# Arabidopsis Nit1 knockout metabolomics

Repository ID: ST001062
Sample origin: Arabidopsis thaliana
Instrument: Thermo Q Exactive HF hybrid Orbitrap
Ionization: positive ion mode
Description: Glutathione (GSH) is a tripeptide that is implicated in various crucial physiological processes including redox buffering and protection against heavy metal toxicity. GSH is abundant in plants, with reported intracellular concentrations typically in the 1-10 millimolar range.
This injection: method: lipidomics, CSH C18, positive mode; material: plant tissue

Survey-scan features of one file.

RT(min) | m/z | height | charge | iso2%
0.06 | 149.023 | 2.4e6 | - | -
0.22 | 163.133 | 1.4e6 | - | -
0.30 | 214.080 | 8.7e5 | - | -
0.38 | 252.109 | 2.7e6 | - | -
0.38 | 160.076 | 2.5e6 | - | -
0.38 | 236.168 | 2.2e6 | - | -
0.38 | 741.224 | 2.2e6 | - | -
0.38 | 207.059 | 1.7e6 | - | -
0.38 | 259.148 | 1.0e6 | - | -
0.38 | 380.080 | 8.7e5 | - | -
0.38 | 595.166 | 4.9e6 | 1 | -
0.38 | 212.059 | 4.0e6 | - | -
0.38 | 258.110 | 4.0e6 | - | -
0.38 | 194.085 | 3.7e6 | - | -
0.38 | 149.024 | 3.5e6 | 1 | -
0.38 | 166.053 | 1.4e6 | - | -
0.38 | 598.250 | 8.5e5 | - | -
0.38 | 570.219 | 5.6e5 | - | -
0.39 | 332.134 | 5.5e6 | - | -
0.39 | 579.171 | 5.4e6 | 1 | 9
0.39 | 218.046 | 4.7e6 | - | -
0.39 | 381.080 | 3.9e6 | - | -
0.39 | 358.113 | 2.9e6 | - | -
0.39 | 299.116 | 2.6e6 | - | -
0.39 | 158.081 | 2.4e6 | - | -
0.39 | 180.087 | 2.0e6 | - | -
0.39 | 633.121 | 2.0e6 | - | -
0.39 | 337.089 | 2.0e6 | - | -
0.39 | 213.091 | 1.9e6 | - | -
0.39 | 227.106 | 1.5e6 | - | -
0.39 | 232.041 | 1.5e6 | - | -
0.39 | 283.132 | 1.4e6 | - | -
0.39 | 180.069 | 1.4e6 | - | -
0.39 | 591.148 | 1.4e6 | 1 | -
0.39 | 433.113 | 1.3e6 | 1 | -
0.39 | 137.063 | 1.2e6 | - | -
0.39 | 337.161 | 9.1e5 | - | -
0.39 | 258.098 | 8.4e5 | - | -
0.39 | 443.095 | 8.2e5 | - | -
0.39 | 197.063 | 8.2e5 | - | -
0.39 | 161.092 | 8.2e5 | - | -
0.39 | 370.122 | 7.4e5 | - | -
0.39 | 250.015 | 7.1e5 | - | -
0.39 | 335.074 | 7.1e5 | - | -
0.39 | 146.060 | 7.1e5 | - | -
0.39 | 138.055 | 6.6e5 | - | -
0.39 | 228.123 | 6.6e5 | - | -
0.39 | 387.129 | 5.8e5 | - | -
0.39 | 600.229 | 5.8e5 | - | -
0.39 | 337.072 | 4.5e6 | - | -
0.39 | 136.079 | 3.5e6 | - | -
0.39 | 829.233 | 3.0e6 | 1 | -
0.39 | 219.027 | 2.9e6 | - | -
0.39 | 146.093 | 2.9e6 | - | -
0.39 | 379.043 | 2.7e6 | 1 | -
0.39 | 381.095 | 2.3e6 | - | -
0.39 | 409.111 | 2.3e6 | - | -
0.39 | 303.084 | 2.1e6 | - | -
0.39 | 441.137 | 1.9e6 | - | -
0.39 | 321.095 | 1.8e6 | - | -
0.39 | 335.111 | 1.6e6 | - | -
0.39 | 617.127 | 1.3e6 | 1 | -
0.39 | 249.037 | 1.3e6 | - | -
0.39 | 319.079 | 1.2e6 | - | -
0.39 | 282.155 | 1.1e6 | - | -
0.39 | 193.126 | 1.1e6 | - | -
0.39 | 373.080 | 1.0e6 | - | -
0.39 | 302.135 | 1.0e6 | - | -
0.39 | 411.105 | 9.1e5 | - | -
0.39 | 338.064 | 8.4e5 | - | -
0.39 | 487.193 | 7.9e5 | - | -
0.39 | 400.234 | 7.0e5 | - | -
0.39 | 374.121 | 6.4e5 | - | -
0.39 | 356.954 | 5.9e5 | - | -
0.39 | 339.069 | 5.6e5 | - | -
0.39 | 169.059 | 5.5e5 | - | -
0.39 | 365.067 | 5.5e5 | - | -
0.40 | 261.156 | 3.9e6 | 1 | -
0.40 | 631.143 | 3.7e6 | 1 | -
0.40 | 240.866 | 3.7e6 | - | -
0.40 | 143.082 | 3.1e6 | - | -
0.40 | 558.282 | 3.1e6 | - | -
0.40 | 372.927 | 2.5e6 | - | -
0.40 | 341.818 | 1.7e6 | - | -
0.40 | 293.182 | 1.6e6 | - | -
0.40 | 393.135 | 1.5e6 | - | -
0.40 | 362.064 | 1.4e6 | - | -
0.40 | 273.974 | 1.4e6 | - | -
0.40 | 256.002 | 1.4e6 | - | -
0.40 | 254.161 | 1.3e6 | - | -
0.40 | 291.084 | 1.1e6 | - | -
0.40 | 416.999 | 1.1e6 | - | -
0.40 | 296.066 | 9.3e5 | - | -
0.40 | 364.083 | 8.0e5 | - | -
0.40 | 312.144 | 7.9e5 | - | -
0.40 | 241.155 | 7.6e5 | - | -
0.40 | 368.207 | 7.3e5 | - | -
0.40 | 242.865 | 6.4e5 | - | -
0.40 | 508.122 | 6.2e5 | - | -
0.40 | 467.032 | 5.4e5 | - | -
0.41 | 317.115 | 5.4e6 | - | -
0.41 | 206.886 | 4.3e6 | - | -
0.41 | 223.876 | 3.9e6 | - | -
0.41 | 307.838 | 2.5e6 | - | -
0.41 | 145.145 | 2.2e6 | - | -
0.41 | 274.873 | 2.0e6 | - | -
0.41 | 173.140 | 2.0e6 | - | -
0.41 | 222.988 | 1.9e6 | - | -
0.41 | 292.846 | 1.7e6 | - | -
0.41 | 192.142 | 1.6e6 | - | -
0.41 | 150.078 | 1.5e6 | - | -
0.41 | 538.133 | 1.4e6 | - | -
0.41 | 141.913 | 1.3e6 | - | -
0.41 | 208.973 | 1.0e6 | - | -
0.41 | 133.061 | 8.2e5 | - | -
0.41 | 307.177 | 7.5e5 | - | -
0.41 | 159.124 | 7.3e5 | - | -
0.41 | 160.108 | 6.8e5 | - | -
0.41 | 121.065 | 5.8e5 | - | -
0.41 | 132.126 | 2.9e6 | - | -
0.41 | 132.102 | 2.1e6 | - | -
0.41 | 188.176 | 1.7e6 | - | -
0.41 | 213.075 | 1.6e6 | - | -
0.41 | 130.098 | 1.1e6 | - | -
0.41 | 202.030 | 9.8e5 | - | -
0.41 | 509.119 | 8.8e5 | - | -
0.41 | 236.905 | 8.1e5 | - | -
0.41 | 156.042 | 6.9e5 | - | -
0.41 | 248.208 | 5.8e5 | - | -
0.42 | 166.086 | 4.9e6 | 1 | -
0.42 | 151.035 | 1.7e6 | - | -
0.42 | 205.097 | 1.1e6 | - | -
0.42 | 147.048 | 1.0e6 | - | -
0.42 | 170.066 | 9.6e5 | - | -
0.42 | 188.071 | 7.6e5 | - | -
0.42 | 164.074 | 7.4e5 | - | -
0.42 | 148.114 | 7.4e5 | - | -
0.42 | 258.074 | 7.3e5 | - | -
0.42 | 189.053 | 7.3e5 | - | -
0.42 | 136.062 | 7.3e5 | - | -
0.42 | 233.079 | 7.0e5 | - | -
0.42 | 196.133 | 7.0e5 | - | -
0.43 | 220.118 | 2.0e6 | - | -
0.43 | 129.037 | 1.5e6 | - | -
0.43 | 198.035 | 8.0e5 | - | -
0.43 | 195.123 | 5.4e5 | - | -
0.43 | 160.079 | 3.8e6 | 1 | -
0.43 | 305.100 | 1.6e6 | - | -
0.43 | 229.038 | 1.4e6 | - | -
0.43 | 200.074 | 9.2e5 | - | -
0.43 | 191.121 | 8.8e5 | - | -
0.44 | 277.032 | 1.3e6 | - | -
0.44 | 275.043 | 9.6e5 | - | -
0.44 | 316.212 | 7.6e5 | - | -
0.45 | 192.066 | 5.3e6 | 1 | -
0.45 | 259.048 | 5.2e6 | 1 | -
0.45 | 392.075 | 2.8e6 | 1 | -
0.45 | 130.065 | 2.7e6 | - | -
0.45 | 319.116 | 2.6e6 | 1 | -
0.45 | 427.173 | 2.1e6 | 1 | -
0.45 | 564.221 | 1.9e6 | 1 | -
0.45 | 189.128 | 1.8e6 | - | -
0.45 | 363.142 | 1.5e6 | - | -
0.45 | 399.154 | 1.4e6 | - | -
0.45 | 344.053 | 1.3e6 | - | -
0.45 | 387.142 | 1.2e6 | - | -
0.45 | 386.158 | 1.1e6 | - | -
0.45 | 374.121 | 1.1e6 | - | -
0.45 | 302.124 | 1.0e6 | - | -
0.45 | 423.142 | 9.7e5 | - | -
0.45 | 323.053 | 9.2e5 | - | -
0.45 | 182.081 | 8.5e5 | - | -
0.45 | 371.147 | 8.3e5 | - | -
0.45 | 149.096 | 8.2e5 | - | -
0.45 | 174.095 | 8.1e5 | - | -
0.45 | 389.158 | 7.4e5 | - | -
0.45 | 180.069 | 7.3e5 | - | -
0.45 | 267.111 | 6.3e5 | - | -
0.45 | 437.121 | 6.3e5 | - | -
0.45 | 151.075 | 5.6e5 | - | -
0.45 | 170.118 | 5.5e5 | - | -
0.45 | 180.102 | 5.5e5 | - | -
0.45 | 213.091 | 5.4e5 | - | -
0.45 | 407.147 | 5.3e5 | - | -
0.45 | 221.092 | 5.0e6 | - | -
0.45 | 191.143 | 4.5e6 | 1 | 26
0.45 | 404.192 | 4.2e6 | 1 | -
0.45 | 209.154 | 4.0e6 | 1 | -
0.45 | 188.111 | 3.7e6 | - | -
0.45 | 406.208 | 3.7e6 | 1 | -
0.45 | 371.207 | 3.4e6 | 1 | -
0.45 | 369.118 | 3.3e6 | - | -
0.45 | 387.202 | 3.2e6 | 1 | -
0.45 | 432.259 | 2.9e6 | 1 | -
0.45 | 225.149 | 2.9e6 | 1 | -
0.45 | 561.305 | 2.7e6 | 1 | 21
0.45 | 133.101 | 2.7e6 | - | -
0.45 | 335.160 | 2.7e6 | 1 | -
0.45 | 427.137 | 2.4e6 | 1 | -
0.45 | 829.233 | 2.3e6 | 1 | -
